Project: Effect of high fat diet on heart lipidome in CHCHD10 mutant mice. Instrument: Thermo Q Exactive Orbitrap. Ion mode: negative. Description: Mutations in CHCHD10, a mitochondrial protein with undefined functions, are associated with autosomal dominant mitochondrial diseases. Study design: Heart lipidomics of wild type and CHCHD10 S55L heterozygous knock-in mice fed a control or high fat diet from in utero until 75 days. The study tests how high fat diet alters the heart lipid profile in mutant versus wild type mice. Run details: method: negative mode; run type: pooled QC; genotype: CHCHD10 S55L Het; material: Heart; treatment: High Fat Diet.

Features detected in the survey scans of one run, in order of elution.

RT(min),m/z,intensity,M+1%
6.31,1162.7241,1.9e5,62
6.31,686.3042,1.3e5,-
6.31,594.3064,1.2e5,-
6.31,497.2879,1.2e5,-
6.32,506.3248,8.1e5,-
6.32,1094.7376,5.2e5,70
6.32,556.3179,5.0e5,-
6.32,1087.6928,2.7e5,64
6.32,650.3066,1.8e5,-
6.32,485.3062,1.2e5,-
6.32,771.3355,1.0e5,-
6.32,1166.9884,9.5e4,-
6.33,583.3359,6.6e5,30
6.33,548.3011,3.7e5,33
6.33,702.3206,2.1e5,21
6.33,610.3353,1.8e5,-
6.33,1006.6848,1.6e5,79
6.33,693.3478,1.6e5,-
6.33,1155.6816,1.1e5,66
6.33,1014.7321,9.5e4,-
6.33,681.3261,8.4e4,-
6.34,599.3197,8.0e5,35
6.34,519.2657,1.7e5,-
6.34,999.6416,1.6e5,-
6.34,651.3233,1.2e5,-
6.34,523.2786,9.5e4,-
6.35,547.2876,1.6e5,-
6.35,666.3637,1.3e5,-
6.35,643.2719,1.3e5,-
6.35,536.2993,1.2e5,-
6.35,1042.6161,1.0e5,-
6.35,931.5791,9.4e4,-
6.36,973.6262,9.1e5,43
6.36,980.6701,6.1e5,58
6.36,696.3040,1.6e5,45
6.36,255.2322,1.3e5,-
6.36,1048.6563,1.3e5,78
6.36,483.2892,1.2e5,-
6.36,650.2227,1.0e5,-
6.36,606.3406,1.0e5,-
6.36,1071.6019,9.0e4,38
6.36,529.2947,8.5e4,-
6.36,660.3496,8.5e4,-
6.37,552.2032,4.2e5,39
6.37,713.3513,2.3e5,36
6.37,948.6136,1.7e5,-
6.37,645.2878,1.1e5,-
6.37,1058.6008,8.4e4,-
6.37,593.2060,8.3e4,-
6.37,1041.6137,1.6e5,-
6.39,905.5640,6.3e5,59
6.39,572.2372,2.5e5,-
6.39,634.2436,1.1e5,-
6.40,537.2563,6.0e5,27
6.40,550.2556,4.6e5,26
6.40,588.2531,3.8e5,37
6.40,927.5458,3.2e5,57
6.40,947.6107,2.7e5,-
6.40,665.3601,2.7e5,-
6.40,536.2388,2.6e5,-
6.40,582.2362,2.3e5,-
6.40,510.2367,1.9e5,-
6.40,604.2265,1.1e5,-
6.40,605.2439,1.0e5,-
6.40,656.2402,9.7e4,-
6.40,1015.5979,8.4e4,-
6.41,619.3188,6.2e5,37
6.41,556.3026,1.6e5,-
6.41,395.2469,8.7e4,-
6.44,295.2276,9.5e5,19
6.44,608.3568,1.4e5,38
6.45,938.6233,3.5e5,44
6.45,960.6042,1.9e5,58
6.45,664.4191,1.9e5,35
6.47,319.2275,1.0e5,-
6.47,671.3039,8.3e4,68
6.48,569.2974,2.7e5,-
6.48,489.2767,1.4e5,-
6.48,638.3029,9.4e4,-
6.48,545.2934,8.5e4,-
6.49,570.3160,6.1e5,30
6.49,621.3120,3.7e5,28
6.49,393.2412,3.4e5,26
6.49,582.3416,2.3e5,-
6.49,1006.6851,2.2e5,80
6.49,605.2965,2.2e5,28
6.49,584.3574,2.1e5,29
6.49,543.2959,2.1e5,-
6.49,931.5795,1.7e5,45
6.49,626.2654,1.4e5,-
6.49,531.3468,1.2e5,-
6.49,1061.6501,1.0e5,-
6.49,568.2614,9.6e4,-
6.49,953.5611,8.6e4,-
6.49,288.2918,8.4e4,-
6.50,971.6824,9.2e5,53
6.50,401.0862,7.6e5,20
6.50,585.2627,6.7e5,31
6.50,583.3146,4.7e5,29
6.50,993.6646,4.4e5,37
